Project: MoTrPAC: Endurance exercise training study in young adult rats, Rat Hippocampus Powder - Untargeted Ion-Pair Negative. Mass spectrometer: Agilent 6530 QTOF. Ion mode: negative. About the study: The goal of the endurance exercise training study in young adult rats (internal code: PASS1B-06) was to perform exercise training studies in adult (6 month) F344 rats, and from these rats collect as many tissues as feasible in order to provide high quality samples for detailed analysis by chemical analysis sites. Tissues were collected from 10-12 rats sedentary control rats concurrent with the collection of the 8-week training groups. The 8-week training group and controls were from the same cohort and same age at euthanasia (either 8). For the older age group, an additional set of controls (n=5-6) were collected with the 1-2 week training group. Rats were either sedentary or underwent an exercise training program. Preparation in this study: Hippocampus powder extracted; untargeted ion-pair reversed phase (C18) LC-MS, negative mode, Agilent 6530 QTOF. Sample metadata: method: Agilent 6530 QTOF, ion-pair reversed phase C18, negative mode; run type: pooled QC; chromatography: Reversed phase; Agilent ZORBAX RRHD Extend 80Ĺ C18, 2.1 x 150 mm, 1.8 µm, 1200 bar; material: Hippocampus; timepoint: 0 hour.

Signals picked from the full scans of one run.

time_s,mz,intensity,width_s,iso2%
922,1067.186,5.2e3,10,-
922,550.335,5.0e3,5,29
922,413.292,4.7e3,5,-
923,143.992,4.1e3,14,-
924,478.294,1.6e4,6,-
924,1078.669,5.9e3,5,18
924,563.272,4.1e3,5,-
925,580.362,5.8e4,7,7
925,583.337,5.7e4,7,7
925,748.549,2.3e4,6,13
925,729.384,1.1e4,5,11
925,668.315,7.5e3,6,-
925,662.366,5.9e3,7,-
925,753.292,4.6e3,7,-
926,338.195,4.4e4,7,4
926,774.565,3.2e4,5,15
926,420.198,1.4e4,7,-
926,417.224,1.4e4,9,-
926,614.402,8.9e3,6,-
926,665.340,7.6e3,6,11
926,502.201,6.9e3,8,-
926,856.569,5.7e3,5,-
926,838.269,5.3e3,8,-
926,423.173,5.1e3,8,-
926,923.247,4.9e3,8,-
926,1008.224,4.4e3,7,-
926,830.552,4.0e3,6,-
926,859.544,3.8e3,5,-
927,253.218,3.7e5,6,2
927,529.424,7.0e4,6,7
927,507.442,6.1e4,6,8
927,335.220,4.5e4,7,4
927,611.427,1.6e4,6,8
927,805.630,7.5e3,6,20
927,499.227,6.8e3,8,-
928,603.440,4.2e4,5,11
928,848.581,1.4e4,5,18
928,685.442,7.9e3,5,-
928,688.417,6.7e3,7,-
928,879.646,5.1e3,5,-
928,315.233,5.1e3,7,-
929,327.233,1.5e5,6,4
929,412.211,3.5e4,6,4
929,677.455,2.2e4,5,17
929,409.237,1.9e4,6,-
929,655.474,7.7e3,4,-
929,822.566,7.4e3,6,-
929,494.214,5.3e3,6,-
929,607.495,3.8e3,4,-
929,762.435,3.8e3,5,-
930,599.321,8.0e4,5,8
930,684.298,1.2e4,6,-
930,491.239,4.4e3,7,-
931,769.277,5.9e3,6,-
931,681.325,5.3e3,5,-
932,653.455,6.5e3,5,-
932,654.364,3.9e3,7,-
933,436.284,1.8e4,6,-
933,579.440,8.9e3,6,-
933,521.261,4.5e3,5,-
934,473.283,6.9e4,6,7
934,711.459,8.6e3,5,-
934,798.566,7.9e3,5,-
934,737.488,7.1e3,6,-
934,824.585,4.5e3,6,-
935,303.234,2.3e5,6,3
935,388.211,6.5e4,5,4
935,629.456,5.6e4,5,-
935,385.237,4.1e4,5,4
935,607.474,1.8e4,4,16
935,470.215,1.6e4,5,-
935,467.240,1.3e4,5,-
935,714.433,1.0e4,5,-
935,552.217,5.1e3,5,-
935,955.678,4.8e3,4,-
935,549.243,4.7e3,5,-
935,485.145,3.9e3,5,42
936,524.300,1.2e4,6,-
936,390.268,3.8e3,6,-
937,605.455,4.5e4,4,-
937,687.458,7.8e3,5,-
937,723.374,3.8e3,6,-
938,571.337,8.6e3,9,-
938,907.676,5.7e3,4,-
939,595.318,1.7e4,6,13
939,788.581,1.3e4,6,21
939,528.217,1.1e4,10,-
939,568.362,1.0e4,9,8
939,462.298,8.9e3,7,16
939,774.565,6.5e3,7,-
939,607.245,4.0e3,9,-
940,279.233,1.3e6,7,2
940,581.455,2.8e5,7,9
940,559.473,1.9e5,6,10
940,364.210,1.0e5,8,4
940,361.236,1.0e5,8,4
940,663.458,6.2e4,6,10
940,883.676,4.5e4,6,19
940,443.239,2.5e4,8,7
940,666.432,2.5e4,7,10
940,965.678,1.9e4,5,22
940,745.460,1.5e4,6,11
940,748.435,1.2e4,7,17
940,449.188,9.6e3,10,-
940,461.144,8.8e3,7,42
940,1047.683,6.2e3,5,24
940,241.217,5.3e3,6,-
940,827.465,4.3e3,6,-
940,968.659,4.2e3,7,-
940,830.440,4.0e3,7,-
941,525.242,1.1e4,9,-
941,610.219,4.6e3,10,-
941,543.439,4.4e3,7,-
942,473.305,2.8e4,6,8
942,446.214,2.2e4,10,5
942,531.191,5.6e3,10,-
943,933.693,7.0e3,5,-
943,609.525,5.1e3,9,-
943,613.194,4.0e3,8,-
944,631.471,4.0e4,5,9
944,621.335,1.6e4,7,9
944,713.474,7.7e3,5,-
944,716.450,6.7e3,5,-
945,329.249,1.4e5,6,3
945,414.226,3.0e4,5,-
945,411.252,2.1e4,5,-
945,681.487,1.2e4,5,-
946,496.229,6.8e3,5,-
946,852.612,6.3e3,5,24
946,480.310,5.8e3,6,-
946,493.255,5.5e3,5,-
946,802.597,5.0e3,6,25
946,543.341,4.9e3,9,-
946,499.204,4.3e3,7,-
947,540.366,4.8e3,7,-
947,569.456,4.3e3,5,-
948,582.377,4.3e4,7,-
948,267.233,2.4e4,7,-
948,352.211,9.0e3,7,-
948,670.330,8.9e3,8,11
948,349.236,8.5e3,6,-
948,755.306,7.4e3,6,-
948,925.261,6.1e3,8,-
948,1010.239,4.5e3,9,-
948,434.213,4.3e3,6,-
948,1095.216,4.2e3,8,-
948,587.359,4.0e3,7,-
949,415.307,4.4e3,7,-
951,59.015,9.0e3,14,-
951,389.298,8.2e3,5,-
952,911.764,4.6e3,17,-
952,1166.695,4.5e3,17,-
952,566.382,4.0e3,7,-
953,996.741,5.3e3,17,-
953,741.809,4.8e3,17,-
953,1081.719,4.7e3,16,-
953,569.358,4.5e3,8,-
954,715.415,6.1e3,6,-
954,656.831,5.7e3,16,-
954,826.786,5.5e3,17,-
955,305.249,4.9e4,6,3
955,390.226,1.5e4,6,-
955,387.251,1.2e4,7,-
955,633.487,4.7e3,5,-
956,472.230,5.1e3,7,-
956,469.255,5.0e3,6,-
957,565.287,1.3e4,6,7
957,650.266,5.9e3,5,-
957,389.309,5.0e3,6,-
957,735.243,4.4e3,6,-
958,480.310,6.0e4,6,6
958,562.314,9.1e3,6,6
958,828.612,6.6e3,9,21
958,1095.218,5.8e3,14,-
958,1180.194,4.5e3,14,-
959,840.285,1.6e4,10,10
959,925.263,1.3e4,12,8
959,755.308,1.2e4,9,13
959,1003.673,9.1e3,6,26
959,1010.240,7.9e3,13,15
959,415.307,7.6e3,5,-
959,749.359,6.9e3,8,12
959,746.385,6.0e3,7,9
959,752.333,5.8e3,7,-
960,582.378,3.4e5,8,6
960,585.353,2.6e5,7,6
960,664.381,3.4e4,8,10
960,1108.717,3.3e4,6,20
960,670.330,2.5e4,8,7
960,667.356,2.4e4,9,10
960,1193.694,1.3e4,6,22
960,1105.741,1.2e4,7,31
960,1190.719,4.0e3,5,33
960,568.364,3.8e3,7,-
961,611.526,6.5e3,6,-
961,355.264,6.0e3,6,-
961,508.341,5.3e3,8,-
961,143.992,3.8e3,13,-
962,778.597,2.2e5,7,13
962,863.575,1.5e4,8,17
962,423.217,4.5e3,9,-
963,340.211,8.9e4,8,3
963,860.599,3.9e4,7,15
963,1056.819,1.3e4,6,19
963,583.469,1.0e4,6,-
963,942.603,6.5e3,7,23
963,945.577,6.4e3,9,25
964,255.233,1.4e6,7,2
964,511.473,2.9e5,6,7
964,533.455,2.0e5,8,7
964,337.236,1.0e5,8,4
964,615.458,4.8e4,7,9
964,419.239,2.5e4,9,4
964,618.433,1.5e4,8,10
964,1138.820,5.5e3,6,22
965,811.677,2.6e4,6,16
965,422.214,2.0e4,9,-
965,697.461,1.4e4,6,8
965,893.680,1.3e4,5,14
965,501.242,9.8e3,9,-
965,700.436,8.5e3,7,13
965,425.188,6.2e3,10,-
965,437.144,5.2e3,7,53
965,583.246,4.1e3,7,-
965,779.465,3.9e3,5,-
965,975.683,3.9e3,5,-
966,504.217,8.6e3,9,-
966,586.220,4.8e3,9,-
966,507.191,4.2e3,10,-
968,559.470,5.8e4,4,8
968,537.489,4.2e4,5,7
968,641.473,1.5e4,4,-
968,644.448,6.5e3,4,-
968,726.450,4.0e3,4,-
969,863.707,6.9e3,4,-
970,804.612,4.1e4,9,17
970,886.615,8.9e3,8,23
970,416.242,5.0e3,9,-
970,889.590,3.8e3,11,24
971,331.264,5.2e4,7,5
971,635.502,2.3e4,6,15
971,612.235,5.8e3,12,-
971,939.739,5.8e3,6,27
971,717.506,5.3e3,7,-
971,413.268,4.5e3,8,-
972,281.249,2.1e6,8,2
972,563.505,3.7e5,7,9
972,585.487,3.3e5,8,9
972,363.252,1.4e5,10,3
972,667.490,7.9e4,7,11
972,889.725,4.9e4,7,22
972,971.727,2.0e4,7,23
972,749.493,2.0e4,7,15
972,527.258,1.2e4,11,7
972,451.204,1.1e4,12,-
972,463.160,1.0e4,9,48
972,1053.730,6.6e3,7,27
972,831.496,6.0e3,6,19
973,366.226,1.3e5,10,3
973,445.255,3.2e4,10,4
973,670.465,2.5e4,10,11
973,124.984,2.3e4,176,-
973,752.468,1.2e4,10,17
973,834.473,4.8e3,9,18
974,530.232,1.2e4,11,-
974,533.207,7.9e3,11,-
974,837.445,3.9e3,9,-
975,448.230,3.0e4,11,-
975,611.544,5.3e3,13,-
975,609.261,5.2e3,9,-
975,615.210,4.8e3,11,-
978,464.315,1.6e4,7,7
978,549.292,4.2e3,7,-
979,573.487,5.8e3,6,-
980,269.249,2.0e4,6,-
981,351.252,6.8e3,6,-
981,354.227,6.1e3,7,-
981,1166.697,5.4e3,78,-
983,656.832,6.2e3,49,-
984,741.809,6.8e3,77,-
985,996.742,7.0e3,77,-
985,477.220,4.0e3,6,-
986,307.265,7.5e4,7,4
986,389.268,1.7e4,7,-
986,392.242,1.7e4,7,-
986,474.246,8.1e3,6,-
986,637.520,7.4e3,6,-
986,826.787,6.4e3,76,-
986,389.308,5.9e3,28,-
987,471.270,1.2e4,7,8
987,470.262,8.3e3,9,-
987,469.029,4.1e3,46,-
988,911.764,6.5e3,76,-
988,599.368,5.7e3,10,-
988,596.394,4.6e3,8,-
989,1081.719,6.7e3,76,-
990,354.227,7.9e3,8,-
991,269.249,2.8e4,7,-
991,436.229,4.8e3,6,-
991,433.255,4.8e3,7,-
992,351.252,1.1e4,7,6
992,571.854,5.1e3,48,-
992,867.537,4.3e3,12,-
993,978.594,2.5e4,6,25
993,915.598,2.1e4,6,23
994,387.026,4.4e3,28,-
998,295.265,1.2e4,7,-
999,377.268,4.2e3,6,-
1004,417.322,6.0e3,8,-
1008,551.360,4.6e3,7,-
1008,848.526,4.4e3,28,-
1008,614.355,3.9e3,6,-
1010,1017.474,4.5e3,56,-
1015,889.589,4.3e3,45,-
1016,762.541,3.4e4,56,-
1016,849.529,4.9e3,14,-
1020,463.289,7.1e3,7,-
1021,983.817,7.5e3,10,38
1021,535.223,6.9e3,9,-
1022,283.265,5.6e5,7,3
1022,368.242,9.0e4,9,4
1022,365.268,8.4e4,9,4
1022,450.245,2.4e4,10,5
1022,635.411,1.9e4,7,17
1022,674.496,1.5e4,8,12
1022,453.220,1.2e4,9,-
1022,532.248,1.1e4,9,-
1022,895.771,9.6e3,7,26
1022,756.500,5.9e3,7,22
1022,1029.874,5.1e3,9,43
1022,465.175,4.1e3,8,48
1023,589.518,1.1e5,7,8
1023,567.536,9.3e4,7,9
1023,671.521,2.8e4,7,13
1023,447.271,2.3e4,10,5
1023,951.896,1.8e4,9,36
1023,753.525,4.8e3,7,-
1024,529.274,8.1e3,9,-
1024,613.560,5.8e3,10,-
1024,614.252,5.1e3,10,-
1024,617.226,4.1e3,9,-
1027,615.533,1.5e4,6,11
1027,593.551,7.0e3,7,17
1027,697.536,3.9e3,5,-
1029,309.280,8.1e4,8,3
1030,391.283,1.8e4,7,5
1030,394.258,1.7e4,8,-
1030,641.550,5.7e3,9,16
1031,473.286,6.6e3,8,-
1031,977.912,6.5e3,8,38
1031,476.261,5.6e3,8,-
1035,409.311,4.9e3,7,-
1043,297.280,4.2e3,8,-
1044,805.628,6.4e3,30,-
1045,895.571,4.0e3,11,-
1048,729.596,5.9e3,22,-
